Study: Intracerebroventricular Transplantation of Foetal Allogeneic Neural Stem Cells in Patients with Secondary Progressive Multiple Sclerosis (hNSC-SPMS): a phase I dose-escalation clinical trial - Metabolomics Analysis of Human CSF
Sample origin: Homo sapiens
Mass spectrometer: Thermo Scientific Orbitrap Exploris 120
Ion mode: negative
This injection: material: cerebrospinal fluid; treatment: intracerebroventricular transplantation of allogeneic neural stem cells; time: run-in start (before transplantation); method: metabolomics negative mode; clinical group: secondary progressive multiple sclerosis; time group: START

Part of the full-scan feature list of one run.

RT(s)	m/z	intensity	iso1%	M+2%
113	482.2612	1.4e5	-	-
113	278.0507	1.4e5	-	-
113	278.0549	1.2e5	-	-
113	141.0921	9.7e4	-	-
113	283.1552	8.1e4	-	-
113	314.0825	7.3e4	-	-
113	339.1634	7.0e4	-	-
113	317.1606	6.6e4	-	-
113	129.0921	6.5e5	-	-
113	297.0751	6.4e5	-	-
113	91.0220	2.1e5	-	-
113	185.1003	1.3e5	-	-
113	327.1636	1.1e5	-	-
113	279.0481	1.1e5	-	-
113	264.1581	1.0e5	-	-
113	237.1166	8.8e4	-	-
113	403.2338	7.6e4	-	-
113	91.0301	6.4e4	-	-
113	307.1039	1.3e6	8	-
113	225.0076	7.8e5	-	-
113	103.0401	3.4e5	-	-
113	262.0979	3.4e5	-	-
113	322.1185	1.0e5	-	-
113	263.1288	9.6e4	-	-
113	308.1027	7.5e4	-	-
113	445.0847	7.5e4	-	-
113	211.0967	7.0e4	-	-
114	225.1496	3.3e5	-	-
114	253.1445	2.9e5	-	-
114	321.0808	2.7e5	-	-
114	320.1901	2.1e5	-	-
114	233.0462	1.1e5	-	-
114	587.3072	1.1e5	-	-
114	209.1547	1.1e5	-	-
114	162.0197	8.7e4	-	-
114	155.0714	8.3e4	-	-
114	118.9695	6.3e4	-	-
114	199.1340	2.9e5	-	-
114	243.1602	2.9e5	-	-
114	463.1125	1.6e5	-	-
114	345.0498	1.5e5	-	-
114	275.1140	1.0e5	-	-
114	89.0244	6.3e5	-	-
114	136.0166	2.0e5	-	-
114	338.0602	1.2e5	-	-
114	445.1379	7.7e4	-	-
114	135.0425	7.5e4	-	-
114	387.2025	6.5e4	-	-
115	182.9886	4.4e5	-	-
115	803.1965	6.3e4	-	-
115	135.0452	3.3e5	-	-
115	288.0438	3.3e5	-	-
115	116.9725	2.1e5	-	-
115	317.0371	9.5e4	-	-
115	279.0126	1.0e6	-	-
115	301.0057	1.0e6	-	-
115	301.0601	7.6e5	-	-
115	305.0315	6.2e5	-	-
115	278.0150	3.7e5	-	-
115	373.0452	3.6e5	-	-
115	375.0244	2.3e5	-	-
115	156.9909	2.2e5	-	-
115	302.0051	2.0e5	-	-
115	102.9568	1.8e5	-	-
115	280.0121	1.8e5	-	-
115	289.0413	1.6e5	-	-
115	194.9058	1.5e5	-	-
115	353.0135	4.4e5	-	-
115	309.1380	4.1e5	-	-
115	235.1192	2.4e5	-	-
115	167.0201	1.7e5	-	-
115	118.9269	1.5e5	-	-
115	309.1531	1.3e5	-	-
115	314.0828	1.0e5	-	-
115	82.9542	8.0e4	-	-
115	523.1343	6.6e4	-	-
116	91.0221	4.9e5	-	-
116	212.0459	4.9e5	-	-
116	74.9908	2.6e5	-	-
116	169.0343	2.4e5	-	-
116	355.0106	2.1e5	-	-
116	313.1144	1.9e5	-	-
116	166.9937	1.7e5	-	-
116	113.0244	1.3e5	-	-
116	227.2017	1.2e5	-	-
116	593.1224	1.2e5	-	-
116	380.0325	1.2e5	-	-
116	315.1451	1.2e5	-	-
116	273.0751	9.4e4	-	-
116	356.0101	9.1e4	-	-
116	298.1233	7.1e4	-	-
116	262.0978	7.4e5	-	-
116	307.1585	3.2e5	-	-
116	283.1039	2.9e5	-	-
116	329.1971	2.8e5	-	-
116	155.0018	2.5e5	-	-
116	171.1391	1.5e5	-	-
116	322.1187	1.4e5	-	-
116	335.0212	1.2e5	-	-
116	302.0228	1.2e5	-	-
116	251.1290	7.6e4	-	-
116	143.0212	7.6e4	-	-
116	461.1161	6.0e5	34	-
116	359.0655	5.4e5	13	-
116	237.0620	4.5e5	-	-
116	142.0203	2.7e5	-	-
116	177.0407	2.0e5	-	-
116	309.1008	1.6e5	-	-
116	169.0870	1.3e5	-	-
116	375.1660	1.1e5	-	-
116	522.1376	1.0e5	-	-
116	163.8403	1.0e5	-	-
116	142.9752	8.3e4	-	-
116	375.2753	7.5e4	-	-
117	291.0158	1.0e6	-	-
117	279.0126	1.0e6	-	-
117	300.0256	9.4e5	-	-
117	226.0072	8.4e5	-	-
117	447.0640	8.0e5	-	-
117	301.0057	6.9e5	-	-
117	181.0358	6.0e5	-	-
117	227.0219	4.2e5	-	-
117	333.1353	3.2e5	-	-
117	144.0455	3.1e5	-	-
117	601.3231	3.0e5	49	-
117	138.0197	2.6e5	-	-
117	227.0413	2.2e5	-	-
117	295.0859	1.7e5	-	-
117	271.1551	1.5e5	-	-
117	365.1404	1.4e5	-	-
117	74.9900	1.3e5	-	-
117	445.0848	1.1e5	-	-
117	221.9581	9.5e4	-	-
117	215.0328	8.3e4	-	-
117	165.8374	8.0e4	-	-
117	228.9905	8.0e4	-	-
117	111.0452	6.4e4	-	-
117	253.0933	2.3e5	-	-
117	319.1038	1.9e5	-	-
117	259.0828	1.9e5	-	-
117	377.0036	8.3e4	-	-
117	358.9933	8.2e4	-	-
117	113.0608	6.5e4	-	-
117	237.0984	1.1e6	11	-
117	222.1211	7.0e5	-	-
117	143.1078	5.6e5	-	-
117	80.9169	4.7e5	-	-
117	168.0302	3.0e5	-	-
117	323.1686	1.4e5	-	-
117	238.0979	1.3e5	-	-
117	160.9355	1.3e5	-	-
117	641.0905	8.1e4	-	-
117	181.0870	7.9e4	-	-
117	86.0248	7.3e4	-	-
117	207.1058	8.4e5	-	-
117	163.0401	8.2e4	-	-
118	182.9886	1.3e5	-	-
118	301.0601	1.1e6	-	-
118	369.1272	3.0e5	-	-
118	226.9869	2.5e5	-	-
118	167.8366	2.0e5	-	-
118	302.0592	1.6e5	-	-
118	235.0647	1.6e5	-	-
118	396.1463	1.3e5	-	-
118	303.0570	1.2e5	-	-
118	256.1917	1.2e5	-	-
118	85.0295	6.6e4	-	-
118	299.0264	1.1e6	-	-
118	161.1004	9.7e5	11	-
118	123.9021	6.3e5	-	-
118	297.1196	4.9e5	-	-
118	393.1717	3.7e5	-	-
118	379.1560	2.8e5	-	-
118	212.1292	7.7e4	-	-
118	212.8347	3.1e5	-	-
118	329.2334	1.5e5	-	-
119	305.2156	8.5e5	17	-
119	277.1808	1.0e5	-	-
119	239.0953	9.0e4	-	-
119	136.8632	4.5e5	-	-
119	91.0220	2.0e5	-	-
119	253.0753	1.9e5	-	-
119	156.0667	1.0e5	-	-
119	223.0204	9.5e4	-	-
119	208.1092	8.7e4	-	-
119	171.8319	7.4e4	-	-
119	158.9104	7.4e4	-	-
119	312.7311	2.5e5	15	85
119	179.0563	1.8e5	-	-
119	125.8990	1.7e5	-	-
119	332.1740	1.5e5	-	-
119	310.7333	1.4e5	-	-
119	216.8304	1.3e5	-	-
119	238.8774	1.3e5	-	-
119	337.1844	1.2e5	-	-
119	150.0019	3.7e5	-	-
119	407.1873	3.3e5	18	-
119	383.1429	3.0e5	-	-
119	214.8329	2.9e5	-	-
119	149.9447	2.4e5	-	-
119	236.8791	1.4e5	-	-
119	239.0232	1.2e5	-	-
119	127.8973	1.1e5	-	-
119	385.1397	8.8e4	-	-
119	425.2548	8.5e4	-	-
119	394.1751	7.4e4	-	-
119	224.1217	7.1e4	-	-
120	397.2265	1.2e6	16	-
120	225.7959	9.8e5	-	-
120	421.2266	8.7e5	-	-
120	147.9465	4.9e5	-	-
120	257.1758	3.9e5	-	-
120	103.9567	1.7e5	-	-
120	223.1252	1.3e5	-	-
120	410.1620	1.2e5	-	-
120	375.1811	8.1e4	-	-
120	255.1602	7.9e4	-	-
120	171.8317	7.7e4	-	-
120	316.7266	7.0e4	-	-
120	323.1899	8.7e5	-	-
120	199.1340	5.8e5	12	-
120	366.2220	5.2e5	-	-
120	125.9004	2.8e5	-	-
120	227.7936	2.7e5	-	-
120	269.1758	1.1e5	-	-
120	105.9549	9.1e4	-	-
120	114.9363	7.4e4	-	-
120	253.1445	6.8e4	-	-
120	219.0878	6.3e4	-	-
120	318.0361	8.1e5	14	-
120	161.0458	7.2e5	-	-
120	178.0769	7.1e5	-	-
120	261.0984	5.6e5	-	-
120	275.1141	4.5e5	-	-
120	364.0414	3.2e5	-	-
120	335.1353	2.6e5	-	-
120	91.0220	2.6e5	-	-
120	321.1196	2.4e5	-	-
120	415.2339	2.3e5	-	-
120	291.1601	1.3e5	-	-
120	211.1339	1.2e5	-	-
121	355.0106	6.3e5	-	-
121	319.0340	5.7e5	-	-
121	329.2882	3.4e5	-	-
121	380.0327	3.0e5	-	-
121	354.0125	2.7e5	-	-
121	722.6868	1.9e5	94	-
121	409.2362	1.7e5	-	-
121	389.1816	1.2e5	-	-
121	111.0452	6.6e4	-	-
121	708.3487	6.5e5	114	-
121	367.2155	6.3e5	13	-
121	403.1967	2.9e5	-	-
121	302.0049	2.9e5	-	-
121	303.0025	1.9e5	-	-
121	313.0421	1.9e5	-	-
121	336.9825	1.8e5	-	-
121	653.3017	1.1e5	-	-
121	282.9950	9.1e4	-	-
121	179.9858	3.9e5	-	-
121	397.1584	1.8e5	-	-
121	421.2028	1.7e5	-	-
121	358.9932	1.4e5	-	-
121	424.1777	1.1e5	-	-
121	303.1814	6.6e4	-	-
121	307.1948	1.1e6	17	-
121	300.0257	6.4e5	7	-
121	126.9647	5.5e5	-	-
121	237.0440	5.1e5	-	-
121	335.1174	4.4e5	-	-
121	431.0321	9.0e4	-	-
121	761.5811	8.6e4	-	-
121	449.0434	6.6e4	-	-
122	337.2056	1.2e6	-	-
122	136.8632	5.4e5	-	-
122	259.1191	3.1e5	-	-
122	285.1708	2.9e5	-	-
122	302.0591	2.2e5	-	-
122	303.0570	1.8e5	-	-
122	455.2679	1.4e5	-	-
122	408.2685	1.1e5	-	-
122	395.1382	1.0e5	-	-
122	269.0339	9.6e4	-	-
122	330.2917	8.7e4	-	-
122	287.1865	7.4e4	-	-
122	270.2075	6.3e5	-	-
122	277.1445	6.2e5	-	-
122	316.0746	3.7e5	26	-
122	317.0726	3.3e5	-	-
122	167.0201	2.5e5	-	-
122	291.0313	1.8e5	-	-
122	872.6937	1.1e5	-	-
122	171.8317	1.1e5	-	-
122	435.2516	9.8e4	-	-
122	314.0826	6.5e4	-	-
122	473.2827	9.6e5	-	-
122	427.0325	4.3e5	-	-
122	429.1801	3.0e5	-	-
122	158.0612	2.3e5	-	-
122	390.2948	2.2e5	-	-
122	429.0293	2.0e5	-	-
122	136.9669	2.0e5	-	-
122	175.0765	1.8e5	-	-
122	433.0120	1.8e5	-	-
122	391.0557	1.5e5	-	-
122	251.1140	7.9e4	-	-
122	433.1516	7.8e4	-	-
122	509.2610	7.2e4	-	-
122	381.2316	9.1e5	-	-
122	417.2106	8.5e5	22	-
122	371.1383	4.5e5	-	-
122	383.1748	3.7e5	-	-
122	182.9549	2.8e5	-	-
122	357.1227	2.7e5	-	-
122	366.1677	2.3e5	-	-
122	256.2363	2.3e5	-	-
122	367.2226	1.2e5	-	-
122	146.0347	7.8e4	-	-
122	445.1384	7.1e4	-	-
123	163.0765	9.7e5	9	-
123	321.2106	5.9e5	-	-
123	417.3222	5.1e5	27	-
123	270.0785	3.3e5	-	-
123	243.1602	1.9e5	-	-
123	152.0353	1.5e5	-	-
123	191.0714	1.3e5	-	-
123	454.0515	1.1e5	-	-
123	275.1140	1.3e6	10	-
123	215.1653	8.9e5	-	-
123	425.2579	4.1e5	-	-
123	227.1653	3.0e5	-	-
123	283.0495	2.4e5	-	-
123	333.1017	1.5e5	-	-
123	265.0932	1.1e5	-	-
123	426.1876	1.1e5	-	-
123	345.2282	1.0e5	-	-
123	669.1747	7.9e4	-	-
123	348.2033	6.8e4	-	-
123	226.9965	6.3e4	-	-
123	255.0546	1.2e6	-	-
123	180.9568	5.7e5	-	-
123	357.0139	5.5e5	25	-
123	352.2064	3.8e5	-	-
123	256.0541	2.0e5	-	-
123	411.0012	1.9e5	-	-
123	357.2466	1.5e5	-	-
123	917.4786	1.4e5	-	-
123	257.0514	1.3e5	-	-
123	397.0609	1.2e5	-	-
123	371.0840	7.6e4	-	-
123	470.2866	6.9e4	-	-
123	121.9440	6.8e4	-	-
124	177.0557	2.3e5	-	-
124	119.9470	2.1e5	-	-
124	655.1592	9.8e4	-	-
124	305.0314	9.4e5	-	-
124	352.0331	9.0e5	-	-
124	291.0158	8.3e5	-	-
124	134.8661	7.3e5	-	-
124	489.2777	6.1e5	-	-
124	245.8450	5.7e5	-	-
124	378.0533	5.3e5	-	-
124	156.9123	3.6e5	-	-
124	354.0304	3.5e5	-	-
124	65.0145	3.5e5	-	-
124	355.0282	2.2e5	-	-
124	249.8407	2.0e5	-	-
124	329.2333	1.8e5	-	-
124	138.8601	1.5e5	-	-
124	158.9105	1.5e5	-	-
124	306.0306	1.4e5	-	-
124	412.9561	1.3e5	-	-
124	669.1205	1.2e5	-	-
124	429.0505	1.2e5	-	-
124	383.0452	8.8e4	-	-
124	191.1078	8.7e4	-	-
124	804.6120	8.5e4	-	-
124	118.0159	7.9e4	-	-
124	371.0659	7.5e4	-	-
124	430.1829	7.1e4	-	-
124	414.9538	6.8e4	-	-
124	115.0037	6.7e4	-	-
124	134.8648	1.3e6	-	-
124	401.3020	1.1e6	25	12
124	229.1809	6.5e5	-	-
124	395.2471	3.7e5	-	-
124	387.2866	2.4e5	-	-
124	171.8318	2.0e5	-	-
124	198.0594	1.9e5	-	-
124	869.6753	1.8e5	-	-
124	818.5920	1.7e5	-	-
124	305.1759	1.7e5	-	-
124	444.1422	1.4e5	-	-
124	347.0938	1.1e5	-	-
124	276.1134	8.6e4	-	-
124	100.9048	7.7e4	-	-
124	307.2003	7.2e4	-	-
124	449.3121	6.8e4	-	-
124	237.1496	1.1e6	19	-
124	305.0671	8.9e5	-	-
